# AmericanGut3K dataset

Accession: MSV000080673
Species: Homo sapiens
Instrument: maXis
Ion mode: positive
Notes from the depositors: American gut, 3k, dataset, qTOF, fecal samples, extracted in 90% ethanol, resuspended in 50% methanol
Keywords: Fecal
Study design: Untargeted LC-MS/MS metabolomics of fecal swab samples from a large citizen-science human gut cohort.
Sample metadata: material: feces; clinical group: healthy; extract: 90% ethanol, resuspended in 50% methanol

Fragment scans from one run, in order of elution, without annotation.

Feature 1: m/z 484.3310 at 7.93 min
- Strong, >30%: 311.2928
- Medium, 5-30%: 89.0576	144.0778	188.1040	267.2693	312.2966
- Weak, <5%: 83.0855	85.1004	133.0832	155.1770	166.0879	173.1512	177.1097	202.1034	213.9544	321.2395	421.2393	484.3353

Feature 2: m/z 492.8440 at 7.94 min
- Strong, >30%: 311.2928
- Medium, 5-30%: 89.0583	133.0856	177.1136	312.2972
- Weak, <5%: 81.0685	85.1016	95.0838	155.0981	166.0883	204.0191	219.1240	221.1501	267.2685	297.2753	298.1776	351.7044	484.8435

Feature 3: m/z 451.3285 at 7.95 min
- Strong, >30%: 311.2941
- Medium, 5-30%: 85.1022	89.0582	95.0851	133.0838	177.1113	183.1751	227.1987	267.2585	312.2970	448.7800
- Weak, <5%: 102.0679	109.1061	151.1507	171.1384	184.1793	199.1234	449.3806

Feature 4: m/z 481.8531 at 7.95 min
- Strong, >30%: 311.2949
- Medium, 5-30%: 81.0289	89.0577	95.0843	133.0850	166.0848	188.0975	210.1096	312.2951	463.4020	480.3009
- Weak, <5%: 87.0479	174.1411	177.1154	231.1997	241.0684	429.3735	463.2030

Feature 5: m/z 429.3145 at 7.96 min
- Strong, >30%: 89.0573	311.2921
- Medium, 5-30%: 87.0413	95.0817	121.0986	124.0777	133.0837	171.1367	177.1114	198.1884	199.1651	223.1503	267.2640	312.2983	313.2968	337.2544	427.2737	427.3208

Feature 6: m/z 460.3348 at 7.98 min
- Strong, >30%: 283.2632	311.2939
- Medium, 5-30%: 85.1041	89.0548	112.1168	123.1218	135.1152	181.1593	250.2460	267.2666	268.2646	284.2684	287.1518	289.0906	312.2975	363.9788	421.2446	458.7830

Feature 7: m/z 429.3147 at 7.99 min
- Strong, >30%: 133.0838	311.2935
- Medium, 5-30%: 85.1031	87.0414	89.0585	90.0612	95.0844	131.0647	141.1068	156.1011	171.1332	177.1075	227.1972	243.1489	296.1781	312.2255	312.3030	427.3138

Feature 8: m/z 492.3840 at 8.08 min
- Strong, >30%: 311.2935
- Medium, 5-30%: 163.0917	229.0428	267.2650	312.2957	313.2985	313.3273	476.3422	492.3805
- Weak, <5%: 475.3565	489.3899	490.4548

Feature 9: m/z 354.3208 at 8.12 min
- Strong, >30%: 77.0040	331.2994
- Medium, 5-30%: 76.0224	103.0607	109.1027	127.0917	129.0720	135.0901	153.1648	167.0482	169.1533	187.1204	203.1752	295.2844	308.8271	313.2970	332.3066	354.3168

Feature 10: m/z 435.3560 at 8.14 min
- Strong, >30%: 98.9824
- Medium, 5-30%: 85.0983	107.0839	116.9923	177.9916	317.3292	365.1385
- Weak, <5%: 168.0712	195.0322	197.0206	201.0001	228.9973	344.1783	375.2852	417.3641

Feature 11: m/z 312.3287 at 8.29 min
- Strong, >30%: 312.3252
- Medium, 5-30%: 140.0772	163.1400	270.2709	308.8979	310.2463	310.2904	310.3159

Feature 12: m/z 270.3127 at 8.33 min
- Strong, >30%: 270.3151
- Medium, 5-30%: 85.1006	108.0218	151.1444
- Weak, <5%: 86.1037	117.0507	233.0727	254.2415

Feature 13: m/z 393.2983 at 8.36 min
- Strong, >30%: 149.0211	393.2950
- Medium, 5-30%: 83.0806	95.0838	109.0827	109.0998	113.1319	123.1144	151.0740	167.0319	184.0802	187.1029	199.0691	215.1597	223.1539	226.9489	377.6948	391.1522

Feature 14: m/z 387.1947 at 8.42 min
- Strong, >30%: 387.1964
- Medium, 5-30%: 135.1132	205.1915	223.0664	339.3448	385.1883	385.2428	385.2853	385.3843

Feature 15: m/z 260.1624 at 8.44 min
- Strong, >30%: 260.1617
- Medium, 5-30%: 148.0725	175.0631	188.0724	189.0801	241.8807	258.2719
- Weak, <5%: 176.0593	203.0639

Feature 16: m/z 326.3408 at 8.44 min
- Strong, >30%: 284.2947	285.2998
- Medium, 5-30%: 81.8664	133.0822	186.2207	243.2095	284.2389	310.3063
- Weak, <5%: 84.0769	97.0869	281.9796	324.3091

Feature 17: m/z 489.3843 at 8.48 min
- Strong, >30%: 311.2937
- Medium, 5-30%: 89.0582	98.9840	115.0749	133.0850	143.1015	157.1251	163.9000	177.0463	203.0991	311.2023	312.3017	322.1876	447.4155	486.4198	487.3234
- Weak, <5%: 193.1862	292.3003

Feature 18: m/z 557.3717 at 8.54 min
- Strong, >30%: 555.3856
- Medium, 5-30%: 87.0434	117.0890
- Weak, <5%: 108.0861	135.0908	164.1463	190.8998	191.8994	199.1387	227.1966	274.0418	283.2696	291.2190	291.2396	414.2420	495.2918	537.4835	555.4680

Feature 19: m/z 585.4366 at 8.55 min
- Strong, >30%: 585.4315
- Medium, 5-30%: 115.1122	227.1994	283.2607	581.8982	582.4014	582.9039	583.4018	583.4675
- Weak, <5%: 115.0720	139.1439	284.2635	284.8066	311.2934	403.4097	558.0186	566.4811	582.5205

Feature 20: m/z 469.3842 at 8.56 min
- Strong, >30%: 469.3860
- Medium, 5-30%: 466.5316	467.3286	467.5330
- Weak, <5%: 97.0992	155.0145	199.1517	243.2919	259.1248	259.9688	264.1878	295.1562	304.1592	334.9284	449.2546	449.3692	467.4371

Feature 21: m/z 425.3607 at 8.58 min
- Strong, >30%: 425.3564
- Medium, 5-30%: 139.0775	149.1726	423.3049
- Weak, <5%: 87.0430	115.9581	133.0789	163.1445	166.1295	193.0776	233.0379	315.0568	393.1833	423.3701

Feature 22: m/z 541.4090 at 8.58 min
- Strong, >30%: 541.4062
- Medium, 5-30%: 166.0790	173.1444	280.2580	283.2794	284.2902	298.2580	311.2890	366.1404	508.8539	538.3436	538.5232	539.3990	539.5409
- Weak, <5%: 88.0444	105.0668	262.2478	510.7989

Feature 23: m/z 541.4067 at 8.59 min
- Strong, >30%: 541.4064
- Medium, 5-30%: 282.2821	284.2997	298.2734	300.3054	311.2995	538.5212	539.3785
- Weak, <5%: 75.0323	123.1182	133.0594	145.0693	147.1159	190.8973	221.1408	413.2993	488.8696	538.4043

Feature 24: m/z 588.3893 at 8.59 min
- Strong, >30%: 227.2010	585.4323	588.3908
- Medium, 5-30%: 228.2052	309.2722	310.3158	339.0268	347.2631	558.0078	585.9071	586.4370
- Weak, <5%: 87.0428	123.1134	199.1685	219.2098	233.1718	271.2347	585.8002

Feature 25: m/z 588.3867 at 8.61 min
- Strong, >30%: 227.2000	588.3839
- Medium, 5-30%: 87.0422	109.1004	163.1505	228.1990	405.3700	585.4304	585.8978	586.0453	586.4284
- Weak, <5%: 81.0326	89.0569	117.0898	175.1315	486.8561	567.4342	586.5441

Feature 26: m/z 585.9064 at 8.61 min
- Strong, >30%: 227.2009
- Medium, 5-30%: 183.1736	190.7928	227.1671	228.2003	255.2261	359.2764	558.0178	582.3647	582.9063	585.9080
- Weak, <5%: 185.1192	196.0797	199.1657	221.1422	289.1580	583.8829	583.9323

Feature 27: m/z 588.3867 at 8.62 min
- Strong, >30%: 227.1988	588.3867
- Medium, 5-30%: 87.0451	115.1104	199.1665	228.2022	255.2271	291.2143	585.4370	585.9189	586.4156
- Weak, <5%: 154.0467	310.3123	311.2902	345.3509	407.2977	476.3587	586.0588

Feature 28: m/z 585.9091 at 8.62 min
- Strong, >30%: 227.1981	585.9037
- Medium, 5-30%: 117.0894	133.0810	183.1762	199.1700	200.1706	228.2033	255.2325	283.2660	301.7062	311.3107	345.3546	582.5157	582.8536	582.9108	583.3760	583.9211

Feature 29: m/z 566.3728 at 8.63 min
- Strong, >30%: 227.1990	566.3712
- Medium, 5-30%: 133.0568	133.0827	173.1494	183.1643	228.2020	265.1606	282.2773	284.2622	284.2885	309.3301	310.3071	563.9032	564.3923
- Weak, <5%: 158.9402	298.2708	312.3086

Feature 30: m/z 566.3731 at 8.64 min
- Strong, >30%: 227.1984	566.3718
- Medium, 5-30%: 177.1086	199.1653	228.2051	282.2730	310.3039	311.3101	563.8960	564.3809
- Weak, <5%: 133.0825	156.1737	177.1526	180.9303	255.2265	299.3044	563.3342	563.3642

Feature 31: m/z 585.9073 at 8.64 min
- Strong, >30%: 227.1988	585.9032
- Medium, 5-30%: 87.0444	89.0571	97.0993	115.1142	184.1717	199.1333	228.2048	283.2639	323.7294	342.7533	392.2748	443.2702	466.3886	558.0228	567.4989	583.3832

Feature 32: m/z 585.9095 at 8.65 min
- Strong, >30%: 227.1980	585.9101
- Medium, 5-30%: 81.0674	117.0891	175.1324	183.1674	199.1665	218.1843	228.2082	233.1717	311.2999	344.3506	393.9644	406.3707	574.1452	582.3618	582.8657	583.4227

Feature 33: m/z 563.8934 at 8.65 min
- Strong, >30%: 227.1985	563.8918
- Medium, 5-30%: 89.0625	109.0993	133.0857	135.1232	189.1324	199.1681	228.2023	255.2341	282.2770	309.3275	310.3158	311.2986	445.0924	561.3275	561.3748	562.3281

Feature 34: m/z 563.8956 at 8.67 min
- Strong, >30%: 227.1995	561.3325
- Medium, 5-30%: 95.0843	98.9877	183.1741	228.2033	233.1723	255.2246	257.1669	282.2805	299.3006	310.3069	311.2868	312.3166	327.3387	515.1538	562.3245	563.9014

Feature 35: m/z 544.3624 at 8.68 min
- Strong, >30%: 227.1983	544.3610
- Medium, 5-30%: 175.1349	228.2002	283.2599
- Weak, <5%: 89.0573	102.0580	118.0942	130.0197	171.1225	189.1700	190.9056	199.1712	287.1853	341.7598	345.2201	367.2593	380.2436

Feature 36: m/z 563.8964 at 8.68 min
- Strong, >30%: 227.1973	561.3203
- Medium, 5-30%: 119.0604	183.1719	228.2042	282.2800	283.2729	299.3016	301.1896	310.2013	310.3110	323.2076	503.3372	560.3956	561.3726	562.3264	562.3680	563.8954

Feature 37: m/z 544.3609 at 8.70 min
- Strong, >30%: 227.1995	544.3578
- Medium, 5-30%: 228.2003	541.3759	542.3898
- Weak, <5%: 90.9742	115.1128	117.0903	157.1050	183.1760	193.1237	199.1650	311.2922	322.7405	351.7270	377.2279	473.4150	539.8845

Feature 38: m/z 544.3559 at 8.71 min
- Strong, >30%: 227.1982	544.3604
- Medium, 5-30%: 117.0955	228.2032	541.5443	542.5495
- Weak, <5%: 89.0574	117.0732	171.0732	241.0643	279.1982	300.2667	375.2692	445.3035	541.2395	541.9927	542.3700	542.8304

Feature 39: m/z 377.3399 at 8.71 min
- Strong, >30%: 377.3372
- Medium, 5-30%: 122.1022	227.2022	228.2049	320.2695	361.2229	375.3577

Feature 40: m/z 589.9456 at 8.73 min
- Strong, >30%: 117.0907	199.1670	227.1987	255.2287
- Medium, 5-30%: 115.1114	159.1174	171.1389	173.1590	175.1275	200.1740	228.1982	233.1763	310.3069	311.2881	327.3356	576.4579	586.4276	588.3854

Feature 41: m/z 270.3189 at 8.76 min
- Strong, >30%: 270.3168
- Medium, 5-30%: 124.0915	148.0897	184.1742	251.2116	254.2425

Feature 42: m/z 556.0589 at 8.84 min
- Strong, >30%: 553.4051	554.4155
- Medium, 5-30%: 118.0893	124.0846	141.9169	157.0976	270.7079	273.1796	284.1924	477.8817	495.8104	554.3503
- Weak, <5%: 117.0866	146.1113	165.0898	179.0678	264.1764	437.3562

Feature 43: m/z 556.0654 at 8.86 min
- Strong, >30%: 117.0897	553.4082	554.4171
- Medium, 5-30%: 81.0696	108.0832	115.0702	124.0874	133.0914	153.0509	165.0887	175.1314	221.1592	233.1768	244.1641	255.1446	273.1949	289.2030	491.9496

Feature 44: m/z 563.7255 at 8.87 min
- Strong, >30%: 282.2756	309.3193	310.3065	561.3163
- Medium, 5-30%: 117.0872	157.0990	159.1093	199.1501	228.8206	262.1925	266.8412	299.2977	311.3077	327.3354	343.2376	425.9558	515.3199	560.3896

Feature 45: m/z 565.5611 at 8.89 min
- Strong, >30%: 282.2777	299.3029	310.3113	565.5677
- Medium, 5-30%: 117.0904	172.2090	175.1338	246.1627	265.2403	281.2903	283.2789	284.2890	300.3098	309.3195	311.3013	327.3380	328.3291	563.2816

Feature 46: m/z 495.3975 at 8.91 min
- Strong, >30%: 98.9830	435.3528
- Medium, 5-30%: 184.1656	215.1700	267.1699	285.1846	309.1127	369.0157	403.8180	436.3672	445.7624	453.3280	457.3392	493.1929	493.4218	493.5624
- Weak, <5%: 284.8096	477.3392

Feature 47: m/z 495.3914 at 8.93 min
- Strong, >30%: 98.9829	267.1745
- Medium, 5-30%: 121.0991	153.0013	245.1811	255.2355	268.1754	281.2018	315.2329	370.2791	435.3606	436.3602	437.2015	457.3367	458.3473	475.4009	493.2170	493.5028

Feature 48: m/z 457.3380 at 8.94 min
- Strong, >30%: 457.3435
- Medium, 5-30%: 168.0891	169.1213	189.0903	223.1147
- Weak, <5%: 121.0114	137.0113	151.0742	206.1266	240.0060	289.1516	298.0302	299.2925	320.8499	413.3396	454.3264	455.0844	455.2701

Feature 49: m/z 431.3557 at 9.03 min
- Strong, >30%: 98.9834	431.3512
- Medium, 5-30%: 116.9934	167.0691
- Weak, <5%: 80.9707	149.0143	149.0593	149.0936	151.0743	165.0535	171.0789	192.0773	193.0876	234.1164	267.1482	413.3168	414.3591	429.3723

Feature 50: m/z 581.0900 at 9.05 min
- Strong, >30%: 111.1168	117.0891	158.1041	209.7634	255.2310	256.2355	273.1880	274.1894	282.2810	283.2668	301.2809	310.3133	323.3042	327.2147	458.3206	579.2578	579.3816	579.5457

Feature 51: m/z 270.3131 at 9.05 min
- Strong, >30%: 270.3145
- Medium, 5-30%: 97.1005	98.9841

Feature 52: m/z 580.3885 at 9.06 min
- Strong, >30%: 580.3867
- Medium, 5-30%: 81.0317	117.0881	133.0896	157.1206	175.1342	186.1236	215.1388	227.1918	233.1749	255.2286	267.1677	282.2755	360.2521	563.5570	577.3918	577.9116	578.4141

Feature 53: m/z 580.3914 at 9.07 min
- Strong, >30%: 580.3882
- Medium, 5-30%: 81.0323	117.0894	175.1322	177.1119	186.1226	199.1347	227.2002	244.1684	255.2329	281.2973	282.2711	284.8884	409.2615	447.8279	577.4008	577.9071	578.4089

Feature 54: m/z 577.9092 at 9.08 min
- Strong, >30%: 81.0299	117.0900	227.1982	255.2283
- Medium, 5-30%: 115.0774	175.1236	186.1204	204.1603	233.1739	282.2758	296.2561	324.2906	407.2980	574.3818	575.2569	575.3891	575.4261	575.4813

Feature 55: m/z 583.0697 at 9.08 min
- Strong, >30%: 580.3896	580.8897	581.3961
- Medium, 5-30%: 87.0411	115.0748	117.0878	148.0641	162.9070	171.1362	227.2040	228.8226	233.1751	287.1921	291.2168	312.3019	409.2549	447.3031	516.0994

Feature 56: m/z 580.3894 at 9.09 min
- Strong, >30%: 255.2320	580.3877
- Medium, 5-30%: 81.0299	117.0870	125.0959	146.1096	186.1227	197.0802	198.9061	215.1445	227.1971	234.1711	244.1623	280.2639	282.2687	324.2902	577.4495	578.6869

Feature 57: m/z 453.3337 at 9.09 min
- Strong, >30%: 98.9832	187.0341	453.3310
- Medium, 5-30%: 143.0670	175.1348	188.0377	228.0199	233.1131	243.1161	289.1467	307.1659	310.2779	404.3434	423.3000	433.3441	434.3511	436.3698

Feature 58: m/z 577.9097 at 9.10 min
- Strong, >30%: 81.0311	175.1305	186.1209	227.1969	255.2330	575.4132	577.9122
- Medium, 5-30%: 117.0906	118.0998	149.1166	215.1470	244.1582	256.2423	285.2182	302.2072	323.2090	389.2454	576.3406

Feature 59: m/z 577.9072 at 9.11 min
- Strong, >30%: 81.0293	117.0895	175.1301	186.1218	227.1986	244.1692	255.2303	575.3956	576.3793	577.9121
- Medium, 5-30%: 105.0362	137.1120	196.1473	233.1769	246.8359	291.2151	447.1395	493.3032

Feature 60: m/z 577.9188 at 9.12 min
- Strong, >30%: 117.0885	186.1206	233.1721	575.4065	577.9254
- Medium, 5-30%: 81.0303	87.0429	175.1365	215.1389	227.2041	244.1656	255.2326	273.1805	302.2110	310.3091	313.1941	331.2060	545.3684

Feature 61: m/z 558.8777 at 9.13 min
- Strong, >30%: 124.0857	558.8776
- Medium, 5-30%: 87.0429	89.0623	100.1137	108.0845	117.0919	227.2012	255.2275	263.2463	343.2802	441.1700	503.3264	555.8901	556.1492	556.3689	556.4958	557.3636

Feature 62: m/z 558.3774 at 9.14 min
- Strong, >30%: 124.0852	558.3736
- Medium, 5-30%: 81.0324	87.0450	95.0838	123.1154	125.0914	181.1582	227.1980	228.2007	231.0771	255.2323	301.2656	302.2524	463.2083	503.3229	556.3695	556.4556

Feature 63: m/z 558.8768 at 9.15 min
- Strong, >30%: 124.0859	558.8718
- Medium, 5-30%: 81.0293	87.0407	125.0684	145.0873	157.1197	165.0905	173.1256	246.1212	255.2305	262.2335	310.3254	347.3419	542.0124	556.5187	557.3071	557.3646

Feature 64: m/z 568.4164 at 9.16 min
- Strong, >30%: 282.2778	310.3090	565.5670	566.5684
- Medium, 5-30%: 117.0874	204.1521	281.2936	283.2804	299.3053	309.3273	311.3139	312.3172	327.3345
- Weak, <5%: 227.2022	233.1733	298.2747	300.3054	328.3337

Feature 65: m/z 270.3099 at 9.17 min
- Strong, >30%: 167.1236	171.1677	252.9620	268.2492

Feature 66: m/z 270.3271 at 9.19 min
- Strong, >30%: 108.0381	137.1256	242.1010	252.2441

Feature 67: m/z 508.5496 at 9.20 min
- Strong, >30%: 508.5463
- Medium, 5-30%: 256.2580	506.5305
- Weak, <5%: 199.0782	227.1945	254.2592	257.2670	280.2591	282.2778	284.2907	287.2877	307.8481	315.2799	388.2452	462.2457	471.0515	483.3857	505.3318

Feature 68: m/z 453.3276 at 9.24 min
- Strong, >30%: 187.0344	453.3319
- Medium, 5-30%: 98.9828	267.1751	435.3492
- Weak, <5%: 85.1003	99.0791	116.9970	147.0786	158.1143	189.0442	205.0456	284.8134	289.1599	315.1456	436.3750	451.2016	451.3861

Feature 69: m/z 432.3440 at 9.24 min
- Strong, >30%: 98.9829
- Medium, 5-30%: 167.0693	267.1723
- Weak, <5%: 80.9742	81.0669	85.1002	116.9941	137.0584	140.0083	151.0769	165.0936	177.0863	189.1232	193.0815	207.1004	375.2952	413.3433	430.3748

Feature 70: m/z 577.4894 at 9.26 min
- Strong, >30%: 227.1976	228.2009	575.3740	575.4116
- Medium, 5-30%: 115.0746	171.1356	199.1670	273.1865	283.2607	319.2151	322.2865	327.3328	334.2130	387.2461	422.5060	493.2943	561.4719	575.2860

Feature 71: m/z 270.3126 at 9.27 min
- Strong, >30%: 270.3161
- Medium, 5-30%: 126.0527	154.1573
- Weak, <5%: 165.1262	178.1625	179.1635	189.0856

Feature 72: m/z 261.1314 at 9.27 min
- Strong, >30%: 261.1304
- Medium, 5-30%: 175.0604	177.0674	180.0078	183.0412	188.0737	205.1590	259.2859

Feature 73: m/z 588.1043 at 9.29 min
- Strong, >30%: 87.0426	117.0868	157.1225	175.1313	558.0198	585.3885
- Medium, 5-30%: 115.0748	145.1037	264.1746	265.1693	312.3186	363.0694	399.3946	409.2527	413.1954	469.3508	485.3830	549.4312

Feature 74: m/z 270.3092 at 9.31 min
- Strong, >30%: 189.1090	215.1806	227.1987	251.1875	259.9074	268.2118	268.2572
